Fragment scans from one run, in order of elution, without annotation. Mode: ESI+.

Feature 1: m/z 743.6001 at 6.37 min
184.0741 28
601.5001 1
601.5200 2
602.5177 27
743.5992 100

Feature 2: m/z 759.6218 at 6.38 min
125.0007 7
184.0733 100
185.0765 36
757.1437 6

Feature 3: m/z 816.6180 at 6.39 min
184.0737 24
758.5677 100

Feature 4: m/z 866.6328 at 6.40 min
184.0737 16
808.5861 100
866.6351 25

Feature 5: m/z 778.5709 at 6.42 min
184.0736 13
579.5452 4
637.5188 31
758.5554 2
778.5607 100

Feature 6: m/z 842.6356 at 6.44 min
184.0734 14
784.5847 100
842.6302 32

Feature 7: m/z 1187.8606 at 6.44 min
184.0709 9
758.5645 5
781.5554 5
782.5556 9
784.5826 67
785.5782 32
806.5657 100
807.5721 38
808.5754 14
809.5993 10
1187.8547 83

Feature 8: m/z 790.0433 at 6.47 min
184.0730 100
185.0782 7
186.0763 6
480.3421 4
550.3244 5
605.5562 10
649.5184 27
731.6071 7

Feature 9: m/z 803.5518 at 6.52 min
184.0711 4
478.3313 4
478.3441 2
502.3445 2
504.3462 4
528.3374 11
601.5162 6
675.4377 1
763.4651 2
784.5814 7
784.6202 1
785.5733 2
797.5756 1
801.0113 5
803.5555 100

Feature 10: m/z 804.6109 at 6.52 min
184.0729 67
313.2828 4
478.3317 8
503.3415 4
528.3448 8
530.3228 5
602.5258 7
621.4811 35
745.4753 70
746.5571 6
746.5897 7
784.5822 100
785.5911 12

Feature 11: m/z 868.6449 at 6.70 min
184.0729 14
810.6050 100
868.6514 31

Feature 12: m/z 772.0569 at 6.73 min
184.0728 100
185.0762 10
599.5009 5
723.5090 6
724.4987 4
760.5850 54
761.5858 38
762.5819 5
772.0663 19

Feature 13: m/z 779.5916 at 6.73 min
86.1001 5
184.0689 22
459.2187 5
478.3311 77
479.3314 7
491.3062 7
504.2759 15
504.3436 100
577.5012 6
577.5238 26
596.5356 36
607.5688 25
638.4265 14
638.5192 17
638.5505 8
651.4205 26
651.4502 7
651.9150 4
651.9421 7
666.2802 17
666.3075 8
720.4951 9
720.5330 49
739.4478 18
760.5629 24
760.6088 18

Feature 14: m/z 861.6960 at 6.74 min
184.0725 33
760.5836 100
761.5886 18
762.5973 6

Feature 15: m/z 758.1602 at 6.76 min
184.0739 100

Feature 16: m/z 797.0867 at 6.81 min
124.9991 5
184.0729 100
185.0759 20
186.0773 9
607.5659 14
760.5848 8
761.5806 4
782.5629 8
783.5694 5

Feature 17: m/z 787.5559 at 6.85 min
125.0005 5
184.0732 100
185.0764 27
785.0884 5

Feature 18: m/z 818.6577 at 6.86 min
184.0727 40
760.5807 16
810.5965 100

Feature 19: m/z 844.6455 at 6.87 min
184.0731 15
786.5986 100

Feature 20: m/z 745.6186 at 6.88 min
184.0730 38
603.5340 5
604.5366 61
745.6148 100

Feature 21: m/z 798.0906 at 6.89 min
184.0723 87
185.0766 6
502.3218 8
502.3575 5
603.5419 6
625.5152 17
626.5314 6
749.5135 19
750.4979 9
786.5943 100
787.6055 77
788.6150 7
789.6114 5

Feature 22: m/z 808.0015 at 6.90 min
146.9840 6
184.0732 62
185.0761 4
603.5308 5
625.5190 23
749.4623 7
749.5114 21
786.5925 78
787.6037 100
788.5922 27
788.6269 9
805.0162 4
806.0276 5

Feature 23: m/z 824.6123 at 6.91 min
184.0724 19
765.4744 15
809.5878 1
824.6080 100

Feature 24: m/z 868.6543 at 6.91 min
184.0717 11
810.5956 100
868.6556 22

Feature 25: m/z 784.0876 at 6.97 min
184.0730 100
185.0772 7

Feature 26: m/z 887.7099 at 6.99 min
184.0720 12
786.5943 100
787.6055 15
788.6081 5
887.7048 8

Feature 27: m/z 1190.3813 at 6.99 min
184.0725 10
625.5095 4
749.5049 10
786.5943 85
787.6050 9
808.5803 100
809.5759 10
1190.3774 83

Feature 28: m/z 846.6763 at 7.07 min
184.0726 79
663.5303 6
787.5250 8
787.5984 16
788.6032 100
808.5939 6

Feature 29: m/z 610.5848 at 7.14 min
59.0629 8
264.2764 3
311.2380 3
311.2595 8
312.2617 12
313.2598 9
337.2748 8
339.2856 5
355.0648 5
575.4979 62
593.5065 13
610.5879 100

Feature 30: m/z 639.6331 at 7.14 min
88.1120 51
264.2665 14
534.5234 26
552.5668 10
639.6398 100

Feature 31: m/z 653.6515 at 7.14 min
102.1285 13
264.2637 6
264.2787 9
266.2745 16
282.2812 3
283.2591 20
518.5104 4
534.5267 9
535.5159 18
536.5268 37
552.5469 37
636.5374 10
653.6536 100

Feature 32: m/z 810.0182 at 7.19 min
146.9803 4
184.0736 100
185.0747 8
625.5051 5
625.5477 9
626.5141 28
626.5638 13
626.5881 10
750.5011 19
750.5563 30
785.6326 11
786.6055 6

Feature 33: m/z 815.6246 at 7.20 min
184.0734 13
185.0767 4
186.0773 3
815.6230 100

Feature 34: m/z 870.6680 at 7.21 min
184.0730 13
812.6136 100
870.6653 21

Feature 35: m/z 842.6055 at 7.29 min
184.0741 7
185.0787 1
659.5404 4
680.5987 3
782.4884 3
783.5156 5
783.5353 12
784.5838 21
784.6221 5
842.6130 100

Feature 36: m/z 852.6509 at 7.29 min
184.0722 30
185.0676 6
764.6039 6
765.5818 4
792.5087 36
793.5097 12
794.6097 100
852.6496 76

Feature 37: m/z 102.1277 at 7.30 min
58.0703 1
60.0474 25
60.0838 28
102.1298 100

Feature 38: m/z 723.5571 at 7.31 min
328.2899 6
579.5352 6
580.5364 30
581.5379 19
582.5413 100
723.5573 81

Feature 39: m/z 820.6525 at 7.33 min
184.0730 46
761.5375 8
762.5920 100

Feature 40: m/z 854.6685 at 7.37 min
184.0737 12
796.6228 100
854.6701 21

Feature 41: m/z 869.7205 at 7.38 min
184.0742 23
810.5510 6
810.5750 6
811.6038 25
811.6671 100
869.7197 8

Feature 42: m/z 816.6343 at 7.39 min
184.0732 13
185.0775 2
186.0776 1
675.5853 2
757.5234 3
758.5648 17
788.6142 2
810.6149 1
811.6188 1
816.6298 100

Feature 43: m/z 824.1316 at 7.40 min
125.0006 5
184.0732 100
185.0773 12
824.1290 7

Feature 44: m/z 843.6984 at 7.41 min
184.0742 35
760.5907 5
783.4947 7
784.5515 10
785.5861 36
785.6544 100
843.7054 8

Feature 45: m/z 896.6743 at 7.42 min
184.0734 10
838.6288 100
896.6627 36

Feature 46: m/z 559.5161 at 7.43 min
123.1201 1
468.4249 2
486.4052 6
486.4336 18
524.4727 13
524.4937 1
559.5200 100

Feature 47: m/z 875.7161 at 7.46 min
184.0743 13
788.6152 100
875.7164 11

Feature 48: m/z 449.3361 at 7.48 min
59.0625 43
162.9492 2
419.3051 12
419.3234 5
449.3391 100

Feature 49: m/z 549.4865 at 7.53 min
204.9821 4
273.1154 2
317.1040 8
377.1255 3
489.2570 28
549.4870 100

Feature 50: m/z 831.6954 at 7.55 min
184.0734 24
465.3423 1
648.5151 2
772.5437 1
773.5648 1
773.6505 24
831.6892 100

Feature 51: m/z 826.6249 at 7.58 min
162.9557 4
184.0733 100
185.0757 14
646.6127 5
767.4965 46
768.5878 5
808.6786 6

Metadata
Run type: pooled QC
Method: QTOF positive mode
Data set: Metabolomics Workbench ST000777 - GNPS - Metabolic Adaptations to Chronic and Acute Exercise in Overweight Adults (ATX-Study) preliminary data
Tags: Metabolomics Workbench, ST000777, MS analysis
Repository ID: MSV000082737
